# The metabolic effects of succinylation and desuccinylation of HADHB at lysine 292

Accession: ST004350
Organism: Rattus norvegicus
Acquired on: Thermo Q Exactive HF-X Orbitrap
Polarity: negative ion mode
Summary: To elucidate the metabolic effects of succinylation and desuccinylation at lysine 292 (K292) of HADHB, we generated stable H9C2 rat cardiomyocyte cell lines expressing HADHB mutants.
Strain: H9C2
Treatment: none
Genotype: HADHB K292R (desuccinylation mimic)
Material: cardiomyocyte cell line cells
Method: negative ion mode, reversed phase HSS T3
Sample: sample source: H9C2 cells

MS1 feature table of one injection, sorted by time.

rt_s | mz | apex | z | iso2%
374 | 156.9899 | 1.4e6 | - | -
374 | 116.9713 | 1.4e6 | - | -
374 | 220.1331 | 1.0e6 | - | -
374 | 343.2487 | 7.8e5 | - | -
374 | 281.1752 | 7.3e5 | - | -
374 | 346.0548 | 4.8e5 | - | -
374 | 259.0968 | 5.9e6 | 1 | -
374 | 300.0261 | 2.9e6 | - | -
374 | 395.2434 | 2.6e6 | 1 | -
374 | 301.0233 | 1.6e6 | - | -
374 | 215.1286 | 1.1e6 | - | -
374 | 572.2929 | 1.0e6 | - | -
374 | 208.0608 | 8.1e5 | - | -
374 | 580.3654 | 7.8e5 | - | -
374 | 191.0554 | 6.7e5 | - | -
374 | 330.1338 | 6.4e5 | - | -
375 | 546.2813 | 3.0e6 | - | -
375 | 583.3788 | 2.9e6 | - | -
375 | 200.0107 | 2.7e6 | - | -
375 | 688.5456 | 1.9e6 | - | -
375 | 342.2464 | 1.6e6 | - | -
375 | 257.1211 | 1.2e6 | - | -
375 | 210.0765 | 6.8e5 | - | -
375 | 252.1682 | 6.0e5 | - | -
376 | 194.0816 | 5.4e6 | 1 | -
376 | 301.1591 | 2.0e6 | - | -
376 | 736.5168 | 1.8e6 | - | -
376 | 601.3220 | 1.3e6 | - | -
376 | 622.3076 | 9.0e5 | - | -
376 | 511.2951 | 7.7e5 | - | -
376 | 144.9905 | 6.9e5 | - | -
376 | 202.0085 | 6.7e5 | - | -
377 | 169.1222 | 5.2e6 | - | -
377 | 465.3199 | 2.9e6 | - | -
377 | 373.0438 | 2.6e6 | - | -
377 | 247.1701 | 2.4e6 | - | -
377 | 434.2135 | 1.9e6 | - | -
377 | 253.0744 | 1.3e6 | - | -
377 | 297.1018 | 1.3e6 | - | -
377 | 279.0915 | 1.2e6 | - | -
377 | 477.3129 | 1.1e6 | - | -
377 | 333.1201 | 9.0e5 | - | -
377 | 269.1210 | 5.5e5 | - | -
377 | 277.1451 | 4.8e5 | - | -
378 | 309.1704 | 5.2e6 | 1 | -
378 | 211.0351 | 3.7e6 | - | -
378 | 394.3042 | 2.9e6 | - | -
378 | 223.1330 | 2.9e6 | - | -
378 | 299.1857 | 1.7e6 | - | -
378 | 209.1179 | 1.6e6 | - | -
378 | 431.2872 | 1.2e6 | - | -
378 | 417.3214 | 1.0e6 | - | -
378 | 269.1392 | 9.4e5 | - | -
378 | 235.1343 | 9.0e5 | - | -
378 | 497.2723 | 8.1e5 | - | -
378 | 669.3288 | 5.3e5 | - | -
378 | 243.1961 | 3.3e6 | - | -
378 | 251.1642 | 3.1e6 | - | -
378 | 467.0641 | 2.2e6 | - | -
378 | 750.5310 | 1.3e6 | - | -
378 | 824.6246 | 6.2e5 | - | -
380 | 496.2694 | 3.7e6 | - | -
380 | 375.0229 | 2.6e6 | - | -
380 | 301.2377 | 6.1e5 | - | -
380 | 465.1682 | 4.7e6 | 1 | 30
380 | 424.2473 | 4.3e6 | - | -
380 | 343.2134 | 3.5e6 | 1 | -
380 | 219.1022 | 1.9e6 | - | -
380 | 111.0804 | 1.8e6 | - | -
380 | 689.5554 | 1.4e6 | - | -
380 | 205.0476 | 1.3e6 | - | -
380 | 125.0961 | 1.1e6 | - | -
380 | 735.5184 | 1.0e6 | - | -
380 | 374.0448 | 9.9e5 | - | -
380 | 430.1957 | 7.5e5 | - | -
380 | 119.0382 | 7.0e5 | - | -
380 | 409.2718 | 6.9e5 | - | -
381 | 139.0392 | 5.0e6 | - | -
381 | 201.1489 | 2.0e6 | - | -
381 | 217.0863 | 2.0e6 | - | -
381 | 101.0597 | 1.4e6 | - | -
381 | 269.2485 | 1.1e6 | - | -
382 | 452.2764 | 5.0e6 | - | -
382 | 687.5458 | 4.9e6 | - | -
382 | 737.5390 | 3.7e6 | 1 | 47
382 | 227.2006 | 2.6e6 | - | -
382 | 760.5668 | 2.1e6 | - | -
382 | 814.5627 | 2.0e6 | 1 | -
382 | 862.7046 | 2.0e6 | - | -
382 | 193.1229 | 1.8e6 | - | -
382 | 733.5522 | 1.5e6 | - | -
382 | 281.1955 | 1.4e6 | - | -
382 | 137.8908 | 1.4e6 | - | -
382 | 378.2413 | 1.2e6 | - | -
382 | 205.1230 | 1.2e6 | - | -
382 | 263.1647 | 1.0e6 | - | -
382 | 325.1824 | 7.2e5 | - | -
383 | 271.1912 | 5.7e6 | - | -
383 | 153.8676 | 5.4e6 | - | -
383 | 437.3401 | 4.5e6 | 1 | -
383 | 179.1073 | 2.6e6 | - | -
383 | 864.5721 | 2.5e6 | 1 | -
383 | 550.3130 | 1.6e6 | - | -
383 | 260.0666 | 1.5e6 | - | -
383 | 492.3465 | 1.4e6 | - | -
383 | 357.0135 | 1.4e6 | - | -
383 | 199.8046 | 1.4e6 | - | -
383 | 356.2634 | 1.3e6 | - | -
383 | 188.9509 | 1.3e6 | - | -
383 | 819.5007 | 1.1e6 | - | -
383 | 337.1651 | 1.1e6 | - | -
383 | 115.0026 | 1.1e6 | - | -
383 | 339.1978 | 1.1e6 | - | -
383 | 321.2923 | 1.1e6 | - | -
383 | 255.1598 | 1.1e6 | - | -
383 | 85.0284 | 1.0e6 | - | -
383 | 185.1540 | 7.1e5 | - | -
383 | 154.8673 | 6.3e5 | - | -
383 | 772.5246 | 4.3e6 | 1 | 24
383 | 293.1965 | 3.7e6 | - | -
383 | 866.5955 | 3.1e6 | - | -
383 | 155.8647 | 3.1e6 | - | -
383 | 817.5777 | 1.7e6 | - | -
383 | 301.0224 | 1.7e6 | - | -
383 | 886.5549 | 1.4e6 | - | -
383 | 883.5305 | 1.4e6 | - | -
383 | 787.5973 | 1.2e6 | - | -
383 | 159.9384 | 1.2e6 | - | -
383 | 160.6739 | 1.0e6 | - | -
383 | 103.0026 | 7.5e5 | - | -
383 | 84.7317 | 6.9e5 | - | -
384 | 220.1624 | 4.9e6 | - | -
384 | 233.1173 | 3.6e6 | - | -
384 | 621.3013 | 3.1e6 | - | -
384 | 159.1349 | 2.8e6 | - | -
384 | 697.4660 | 2.4e6 | - | -
384 | 838.5646 | 2.3e6 | - | -
384 | 834.5255 | 2.0e6 | 1 | -
384 | 84.6201 | 1.2e6 | - | -
384 | 714.5114 | 1.0e6 | - | -
384 | 181.1223 | 9.4e5 | - | -
384 | 197.0205 | 9.2e5 | - | -
384 | 179.0343 | 8.2e5 | - | -
384 | 84.6231 | 7.3e5 | - | -
384 | 341.2328 | 7.1e5 | - | -
385 | 747.5088 | 5.7e6 | - | -
385 | 759.5639 | 5.1e6 | - | -
385 | 300.0258 | 4.7e6 | - | -
385 | 309.2785 | 4.4e6 | - | -
385 | 723.5151 | 4.3e6 | - | -
385 | 281.2487 | 3.5e6 | - | -
385 | 721.5032 | 2.9e6 | - | -
385 | 215.1644 | 2.7e6 | - | -
385 | 453.0100 | 2.1e6 | - | -
385 | 217.1437 | 1.8e6 | - | -
385 | 750.5308 | 1.5e6 | - | -
385 | 221.1540 | 1.3e6 | - | -
385 | 225.0071 | 1.2e6 | - | -
385 | 229.2138 | 1.0e6 | - | -
385 | 685.5298 | 1.0e6 | - | -
385 | 688.4875 | 1.0e6 | - | -
385 | 272.1942 | 8.3e5 | - | -
386 | 311.1860 | 3.6e6 | - | -
386 | 248.0799 | 2.1e6 | - | -
386 | 789.5348 | 1.8e6 | - | -
386 | 802.5544 | 1.5e6 | - | -
386 | 307.1903 | 1.2e6 | - | -
386 | 447.0638 | 1.2e6 | - | -
386 | 235.0967 | 8.4e5 | - | -
386 | 159.1015 | 7.2e5 | - | -
386 | 764.5360 | 5.4e6 | - | -
386 | 766.5315 | 1.6e6 | - | -
386 | 474.2592 | 1.5e6 | - | -
386 | 312.2255 | 1.2e6 | - | -
386 | 716.5250 | 9.8e5 | - | -
386 | 548.2469 | 9.7e5 | - | -
386 | 659.5112 | 6.4e5 | - | -
387 | 762.5150 | 4.3e6 | 1 | -
387 | 816.5801 | 3.6e6 | - | -
387 | 736.5086 | 2.2e6 | - | -
387 | 885.5497 | 2.1e6 | - | -
387 | 435.2503 | 2.1e6 | - | -
387 | 792.5690 | 1.8e6 | - | -
387 | 234.1489 | 1.8e6 | - | -
387 | 242.0814 | 1.7e6 | - | -
387 | 867.5948 | 1.6e6 | - | -
387 | 380.2798 | 1.2e6 | - | -
387 | 417.3214 | 1.1e6 | - | -
387 | 379.3169 | 1.0e6 | - | -
388 | 255.1969 | 6.0e6 | - | -
388 | 544.3063 | 5.6e6 | 1 | -
388 | 161.0594 | 4.5e6 | - | -
388 | 146.0363 | 3.6e6 | - | -
388 | 178.1232 | 3.5e6 | - | -
388 | 776.5392 | 2.3e6 | 1 | -
388 | 425.0517 | 1.8e6 | - | -
388 | 349.2160 | 1.6e6 | - | -
388 | 133.0647 | 1.5e6 | - | -
388 | 365.2664 | 1.4e6 | - | -
388 | 243.0094 | 1.2e6 | - | -
388 | 858.5172 | 1.1e6 | - | -
388 | 253.1230 | 1.0e6 | - | -
388 | 327.1002 | 9.5e5 | - | -
388 | 572.2929 | 9.4e5 | - | -
388 | 112.9981 | 8.1e5 | - | -
388 | 242.1745 | 7.3e5 | - | -
388 | 812.5440 | 6.6e5 | - | -
389 | 466.3288 | 4.5e6 | 1 | -
389 | 389.0745 | 3.3e6 | - | -
389 | 353.1807 | 2.3e6 | - | -
389 | 247.2182 | 1.9e6 | - | -
389 | 802.5666 | 1.4e6 | - | -
389 | 527.2997 | 1.1e6 | - | -
389 | 241.2164 | 9.8e5 | - | -
389 | 251.1134 | 8.7e5 | - | -
389 | 391.0741 | 7.8e5 | - | -
389 | 201.9565 | 7.1e5 | - | -
389 | 152.0343 | 6.3e5 | - | -
389 | 765.5415 | 2.6e6 | - | -
389 | 167.0194 | 2.3e6 | - | -
389 | 78.9580 | 2.1e6 | - | -
389 | 149.0088 | 1.4e6 | - | -
389 | 253.2172 | 1.3e6 | - | -
389 | 576.3265 | 9.6e5 | - | -
389 | 227.1284 | 8.1e5 | - | -
389 | 154.8676 | 7.1e5 | - | -
389 | 209.1542 | 6.5e5 | - | -
389 | 247.1702 | 4.7e5 | - | -
390 | 788.5363 | 3.6e6 | - | -
390 | 235.1693 | 2.0e6 | - | -
390 | 408.2512 | 1.5e6 | - | -
390 | 267.1602 | 1.4e6 | - | -
390 | 241.1441 | 1.2e6 | - | -
390 | 256.2000 | 9.0e5 | - | -
390 | 427.0514 | 7.7e5 | - | -
390 | 480.2717 | 6.7e5 | - | -
390 | 149.0457 | 5.6e5 | - | -
391 | 225.1485 | 4.1e6 | 1 | -
391 | 598.3094 | 2.9e6 | - | -
391 | 329.1365 | 1.2e6 | - | -
391 | 310.2822 | 1.1e6 | - | -
391 | 233.1036 | 1.0e6 | - | -
391 | 152.0014 | 6.2e5 | - | -
391 | 185.0812 | 5.9e5 | - | -
392 | 165.0397 | 3.3e6 | - | -
392 | 263.1645 | 3.3e6 | 1 | -
392 | 528.2809 | 2.0e6 | - | -
392 | 776.5345 | 1.7e6 | - | -
392 | 253.1435 | 1.6e6 | - | -
392 | 242.2124 | 1.3e6 | - | -
392 | 435.0011 | 1.2e6 | - | -
392 | 104.0342 | 6.9e5 | - | -
392 | 84.6228 | 4.7e5 | - | -
392 | 303.2355 | 4.4e6 | - | -
392 | 208.0973 | 1.4e6 | - | -
392 | 390.0770 | 1.3e6 | - | -
392 | 572.3002 | 1.2e6 | - | -
392 | 181.1590 | 1.2e6 | - | -
392 | 802.5544 | 1.0e6 | - | -
392 | 744.4974 | 8.3e5 | - | -
392 | 151.0397 | 4.5e5 | - | -
393 | 325.2011 | 3.8e6 | - | -
393 | 413.1974 | 2.5e6 | - | -
393 | 257.2112 | 1.7e6 | - | -
393 | 281.2113 | 8.8e5 | - | -
393 | 315.0569 | 7.9e5 | - | -
393 | 398.2659 | 7.2e5 | - | -
393 | 279.1591 | 6.1e5 | - | -
393 | 172.1054 | 5.9e5 | - | -
394 | 888.6286 | 1.9e6 | 1 | -
394 | 249.1851 | 1.3e6 | - | -
394 | 724.5186 | 1.2e6 | - | -
394 | 225.0507 | 9.9e5 | - | -
394 | 299.2223 | 8.8e5 | - | -
394 | 295.2280 | 8.8e5 | - | -
394 | 188.9508 | 7.9e5 | - | -
394 | 271.2282 | 7.8e5 | - | -
394 | 157.1146 | 7.5e5 | - | -
394 | 732.4976 | 7.2e5 | - | -
394 | 99.0440 | 5.5e5 | - | -
395 | 540.3283 | 2.0e6 | - | -
395 | 857.5187 | 2.0e6 | - | -
395 | 98.8263 | 1.4e6 | - | -
395 | 477.3130 | 1.3e6 | - | -
395 | 835.5358 | 1.2e6 | - | -
395 | 219.1386 | 1.2e6 | - | -
395 | 441.3152 | 1.2e6 | - | -
395 | 256.1912 | 9.8e5 | - | -
395 | 392.1199 | 8.5e5 | - | -
395 | 536.2980 | 8.3e5 | - | -
395 | 122.0236 | 5.1e5 | - | -
395 | 135.8938 | 3.4e6 | - | -
395 | 283.2493 | 2.4e6 | - | -
395 | 570.3212 | 2.2e6 | - | -
395 | 207.1388 | 1.9e6 | - | -
395 | 346.2258 | 1.8e6 | - | -
395 | 738.5032 | 1.7e6 | - | -
395 | 270.2148 | 1.3e6 | - | -
395 | 295.2634 | 1.1e6 | - | -
395 | 87.9587 | 8.5e5 | - | -
395 | 97.0397 | 7.2e5 | - | -
395 | 157.0501 | 6.7e5 | - | -
396 | 241.1802 | 5.7e6 | - | -
396 | 311.2229 | 5.5e6 | - | -
396 | 286.1838 | 4.9e6 | - | -
396 | 183.1382 | 3.7e6 | - | -
396 | 351.0839 | 2.8e6 | - | -
396 | 680.5854 | 1.9e6 | - | -
396 | 463.2831 | 1.5e6 | - | -
396 | 585.3048 | 1.4e6 | - | -
396 | 413.3194 | 1.3e6 | - | -
396 | 279.2322 | 1.3e6 | - | -
396 | 431.0311 | 9.2e5 | - | -
397 | 434.2663 | 1.8e6 | - | -
397 | 132.8993 | 1.6e6 | - | -
397 | 211.0798 | 1.6e6 | - | -
397 | 223.1331 | 1.1e6 | - | -
398 | 602.3442 | 1.9e6 | - | -
398 | 351.2318 | 1.7e6 | - | -
398 | 160.1331 | 1.1e6 | - | -
398 | 229.1441 | 1.0e6 | - | -
398 | 109.0872 | 5.2e6 | - | -
398 | 578.3440 | 3.8e6 | - | -
398 | 109.3338 | 3.5e6 | - | -
398 | 109.3384 | 2.4e6 | - | -
398 | 434.3222 | 2.4e6 | - | -
398 | 174.0143 | 2.1e6 | - | -
398 | 97.0754 | 2.1e6 | - | -
398 | 469.2936 | 2.0e6 | - | -
398 | 97.1872 | 1.8e6 | - | -
398 | 287.1869 | 1.2e6 | - | -
398 | 109.2102 | 1.0e6 | - | -
398 | 97.2990 | 1.0e6 | - | -
398 | 734.5130 | 9.6e5 | - | -
399 | 437.2696 | 4.7e6 | - | -
399 | 433.3162 | 3.7e6 | - | -
399 | 392.3471 | 1.3e6 | - | -
399 | 745.5016 | 1.2e6 | - | -
399 | 815.5610 | 8.5e5 | - | -
400 | 349.0547 | 5.8e6 | - | -
400 | 509.3521 | 2.3e6 | - | -
400 | 222.0759 | 1.8e6 | - | -
401 | 94.9795 | 3.7e6 | - | -
401 | 351.0517 | 2.3e6 | - | -
401 | 285.1162 | 1.9e6 | - | -
401 | 449.1067 | 1.9e6 | - | -
401 | 92.0205 | 1.6e6 | - | -
401 | 78.2687 | 1.3e6 | - | -
401 | 291.1616 | 1.2e6 | - | -
401 | 500.2335 | 1.1e6 | - | -
401 | 243.0095 | 1.0e6 | - | -
401 | 521.3517 | 9.7e5 | - | -
401 | 838.6954 | 4.0e6 | - | -
401 | 257.1756 | 3.1e6 | - | -
402 | 464.2759 | 2.9e6 | - | -
402 | 866.5944 | 1.5e6 | - | -
402 | 776.5395 | 1.4e6 | - | -
402 | 864.5710 | 1.3e6 | - | -
402 | 463.2831 | 1.2e6 | - | -
402 | 221.0812 | 1.0e6 | - | -
402 | 314.2413 | 1.0e6 | - | -
402 | 401.3466 | 9.8e5 | - | -
402 | 485.3420 | 8.6e5 | - | -
402 | 116.0705 | 8.1e5 | - | -
403 | 277.1445 | 4.4e6 | - | -
403 | 422.2665 | 2.6e6 | - | -
403 | 765.5420 | 1.7e6 | - | -
403 | 211.0795 | 1.1e6 | - | -
403 | 297.2065 | 9.4e5 | - | -
403 | 249.1493 | 8.5e5 | - | -
403 | 237.1490 | 7.4e5 | - | -
403 | 185.1173 | 5.6e5 | - | -
404 | 267.1953 | 3.3e6 | - | -
404 | 257.1535 | 2.4e6 | - | -
404 | 223.0973 | 2.2e6 | - | -
404 | 229.1806 | 1.6e6 | - | -
404 | 566.3432 | 1.5e6 | - | -
404 | 750.5308 | 1.0e6 | - | -
404 | 367.3585 | 9.6e5 | - | -
404 | 417.3763 | 9.6e5 | - | -
404 | 281.1061 | 8.6e5 | - | -
404 | 323.2218 | 7.3e5 | - | -
404 | 253.2173 | 4.7e5 | - | -
404 | 747.5819 | 4.4e5 | - | -
404 | 299.2217 | 5.8e6 | 1 | -
404 | 325.1319 | 1.7e6 | - | -
404 | 465.3169 | 1.2e6 | - | -
404 | 307.1218 | 1.1e6 | - | -
404 | 279.2319 | 6.3e5 | - | -
404 | 128.0292 | 5.7e5 | - | -
405 | 343.1682 | 3.5e6 | - | -
405 | 511.5002 | 2.8e6 | - | -
405 | 307.1890 | 2.1e6 | - | -
405 | 591.4647 | 1.6e6 | - | -
405 | 186.1575 | 1.4e6 | - | -
405 | 482.3057 | 1.4e6 | - | -
405 | 421.3684 | 1.2e6 | - | -
405 | 736.5045 | 1.1e6 | - | -
405 | 345.1643 | 1.0e6 | - | -
405 | 561.4913 | 9.7e5 | - | -
